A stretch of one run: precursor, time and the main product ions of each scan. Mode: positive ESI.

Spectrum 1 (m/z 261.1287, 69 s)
[261.1299,100]  [259.1235,20]  [120.0816,18]  [203.0494,13]  [163.8018,10]  [165.0729,10]
[70.9562,10]  [156.0772,9]  [222.1003,9]  [132.0992,9]  [64.9829,8]  [129.1030,8]
[83.9566,8]  [214.0500,8]  [134.1725,8]  [142.0806,8]  [149.0927,8]  [147.1089,8]
[98.9839,8]  [172.1149,7]  [259.0734,7]  [142.8932,7]

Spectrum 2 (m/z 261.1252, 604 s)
[261.1281,100]  [88.9155,10]  [252.1655,8]  [129.9505,7]  [259.1215,7]  [167.8569,7]
[99.0617,7]  [223.1252,7]  [234.1212,7]  [59.9393,6]  [150.9409,6]  [203.1022,6]
[143.9972,6]  [222.2342,6]  [230.0459,5]

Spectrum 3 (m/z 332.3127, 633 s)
[332.3149,100]  [270.2797,14]  [314.3056,7]  [277.7325,6]  [114.8387,6]  [313.2725,6]
[213.8726,5]  [103.0915,5]  [308.8637,5]  [156.1867,5]  [102.0956,5]  [166.7985,5]
[290.9384,5]  [303.9163,5]  [197.8743,4]  [250.1712,4]  [302.0731,4]  [271.2922,4]
[313.3324,4]  [316.0901,4]

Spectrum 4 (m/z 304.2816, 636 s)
[304.2837,100]  [256.2620,10]  [118.0870,4]  [245.1120,2]  [257.2614,2]  [238.9329,2]
[246.0115,2]  [93.0118,2]  [148.0278,2]  [158.0979,2]  [158.9876,2]  [188.0188,2]
[192.0770,2]  [212.1123,2]  [231.0339,1]  [300.8981,1]  [294.2545,1]  [283.8795,1]
[289.1181,1]  [227.9617,1]  [63.9984,1]  [144.9036,1]

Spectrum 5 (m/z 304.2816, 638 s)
[304.2832,100]  [256.2606,15]  [257.2689,5]  [202.0085,2]  [227.0246,1]  [204.9969,1]
[299.8458,1]  [263.1226,1]  [134.9275,1]  [124.0847,1]  [280.0425,1]  [221.8927,1]
[185.1234,1]  [64.9220,1]  [290.3546,1]  [215.8739,1]  [273.8157,1]  [282.7168,1]
[66.9764,1]  [103.0026,1]  [122.0796,1]  [137.8984,1]

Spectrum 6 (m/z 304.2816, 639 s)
[304.2824,100]  [256.2610,11]  [257.2658,4]  [118.0818,3]  [122.0753,2]  [286.2744,2]
[288.3029,2]  [227.8861,2]  [287.0336,2]  [241.2117,1]  [262.9547,1]  [170.8118,1]
[174.9071,1]  [232.9284,1]  [265.9130,1]  [256.1186,1]  [286.7538,1]  [283.6881,1]
[276.0499,1]  [221.8868,1]  [281.8807,1]  [111.9666,1]

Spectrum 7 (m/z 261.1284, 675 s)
[261.1285,100]  [259.1241,12]  [217.9553,6]  [129.9571,6]  [227.0426,6]  [219.9373,5]
[227.9252,5]  [50.0325,5]  [103.9704,5]  [236.1107,5]  [176.9849,4]  [114.1146,4]
[208.8636,4]

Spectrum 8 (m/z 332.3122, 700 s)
[332.3162,100]  [284.2931,20]  [282.1286,3]  [104.0721,3]  [138.0670,3]  [252.2638,3]
[329.2397,3]  [204.9303,3]  [309.8686,3]  [197.8746,3]  [291.0304,3]  [274.1324,3]
[274.9767,3]  [327.1375,3]  [122.0821,3]  [330.2336,3]  [270.2740,2]  [118.0865,2]
[223.0866,2]  [248.8986,2]  [285.2875,2]

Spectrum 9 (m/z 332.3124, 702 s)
[332.3155,100]  [284.2940,13]  [89.0733,3]  [125.0580,2]  [281.0098,2]  [315.8959,2]
[285.2952,2]  [314.1049,2]  [197.1081,2]  [308.8658,2]  [285.1858,2]  [286.3055,2]
[322.6602,2]  [325.2180,2]  [246.0836,2]  [131.0898,1]  [126.9593,1]  [199.9912,1]
[267.8775,1]  [295.1637,1]  [122.0821,1]  [266.8946,1]

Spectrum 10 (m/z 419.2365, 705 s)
[419.2391,100]  [412.0463,6]  [273.9243,5]  [246.8081,5]  [398.7538,5]  [331.1741,5]
[248.9044,4]  [347.3365,4]  [381.0534,4]  [317.1630,4]  [281.8340,4]  [309.8084,4]
[416.2101,4]  [218.2757,4]  [280.2857,4]  [288.9116,4]  [373.2840,4]  [396.8761,4]
[369.9612,4]  [173.7876,4]  [375.8417,4]  [163.0741,3]

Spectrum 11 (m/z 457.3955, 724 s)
[457.3963,100]  [116.0702,24]  [419.9436,13]  [247.0999,11]  [426.6512,10]  [135.1199,9]
[322.1033,9]  [377.7130,9]  [340.1273,9]  [397.0956,9]  [455.3977,9]  [158.0770,8]
[441.2161,8]  [293.1740,8]  [410.2599,8]  [371.8331,8]  [89.9491,8]  [117.0766,8]
[278.9920,8]  [437.4198,8]  [454.1680,7]  [363.7714,7]

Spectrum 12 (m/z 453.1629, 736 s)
[453.1652,100]  [239.1589,22]  [340.1318,13]  [451.3701,7]  [450.2535,6]  [385.8867,5]
[212.1123,5]  [173.0826,5]  [341.1364,5]  [306.0958,5]  [307.1065,5]  [420.1503,4]
[397.0587,4]  [235.0995,4]  [240.1591,4]  [411.0048,4]  [419.3347,4]  [413.2595,4]
[275.7426,4]  [321.7844,4]  [429.7636,4]  [142.8981,4]

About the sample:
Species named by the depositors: Microbial and fungal isolates from lichen
MS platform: maXis
Material: agar culture extract
Dataset: Lichen isolates
MassIVE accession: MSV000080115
